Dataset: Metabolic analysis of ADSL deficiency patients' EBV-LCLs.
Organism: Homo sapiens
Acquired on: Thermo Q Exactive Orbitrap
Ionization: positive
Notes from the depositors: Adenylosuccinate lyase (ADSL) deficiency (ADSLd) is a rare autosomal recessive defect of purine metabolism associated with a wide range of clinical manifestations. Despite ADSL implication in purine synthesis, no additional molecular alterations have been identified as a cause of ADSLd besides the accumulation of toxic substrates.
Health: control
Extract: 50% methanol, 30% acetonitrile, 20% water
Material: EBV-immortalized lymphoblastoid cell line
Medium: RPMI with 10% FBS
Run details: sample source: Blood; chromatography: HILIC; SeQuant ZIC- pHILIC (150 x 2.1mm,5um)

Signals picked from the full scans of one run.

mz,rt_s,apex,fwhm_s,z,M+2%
237.196,1279,2.1e5,34,-,-
221.154,1279,9.6e4,34,-,-
364.342,1281,2.5e5,14,-,-
118.090,1281,9.3e4,27,-,-
306.300,1282,1.4e5,14,-,-
301.141,1282,1.2e5,20,-,-
310.201,1282,8.8e4,34,-,-
172.170,1282,8.4e4,108,-,-
279.159,1283,9.7e5,26,1,-
205.086,1283,1.2e5,27,-,-
316.285,1283,1.1e5,15,-,-
290.186,1283,1.1e5,19,-,-
185.117,1283,1.0e5,113,-,-
252.159,1283,8.8e4,91,-,-
270.170,1283,8.5e4,42,-,-
293.174,1283,8.5e4,34,-,-
149.023,1285,6.2e5,52,-,-
208.170,1286,1.5e5,24,-,-
139.050,1286,1.2e5,14,-,-
200.201,1287,1.6e5,28,-,-
223.097,1287,1.2e5,71,-,-
85.051,1287,1.1e5,101,-,-
99.067,1288,9.7e4,61,-,-
211.108,1288,8.3e4,221,-,-
231.134,1291,1.0e5,59,-,-
220.170,1292,1.7e5,18,-,-
139.050,1292,1.6e5,15,-,-
247.180,1295,1.0e5,22,-,-
413.266,1295,8.2e4,19,-,-
139.123,1296,8.7e4,36,-,-
282.279,1300,8.9e4,10,-,-
212.128,1304,1.2e5,20,-,-
98.984,1305,4.0e5,11,-,-
189.997,1305,9.2e4,64,-,-
139.050,1306,1.2e5,19,-,-
250.988,1307,2.0e5,47,-,-
181.170,1309,1.7e5,29,-,-
288.290,1309,1.3e5,25,-,-
680.480,1310,9.1e4,76,-,-
212.085,1319,1.6e5,41,-,-
237.233,1319,8.1e4,14,-,-
151.032,1325,8.8e5,34,1,-
98.984,1325,4.1e5,14,-,-
98.984,1330,3.4e5,8,-,-
414.850,1333,8.3e4,116,-,-
98.984,1338,3.9e5,15,-,-
98.984,1352,3.7e5,14,-,-
139.050,1355,1.3e5,38,-,-
212.085,1357,1.3e5,38,-,-
280.165,1363,1.1e5,46,-,-
98.984,1371,3.4e5,9,-,-
98.984,1375,3.9e5,15,-,-
315.301,1383,1.2e5,38,-,-
212.086,1383,1.1e5,34,-,-
214.253,1394,1.2e5,53,-,-
212.085,1399,1.1e5,92,-,-
98.984,1412,3.7e5,11,-,-
332.331,1419,2.8e5,36,1,-
139.050,1421,1.2e5,8,-,-
98.984,1432,3.6e5,15,-,-
139.050,1433,1.3e5,28,-,-
98.984,1442,3.1e5,9,-,-
98.984,1454,3.0e5,6,-,-
212.086,1472,1.0e5,13,-,-
98.984,1473,3.7e5,20,-,-
98.984,1484,3.2e5,10,-,-
329.013,1493,8.6e4,15,-,-
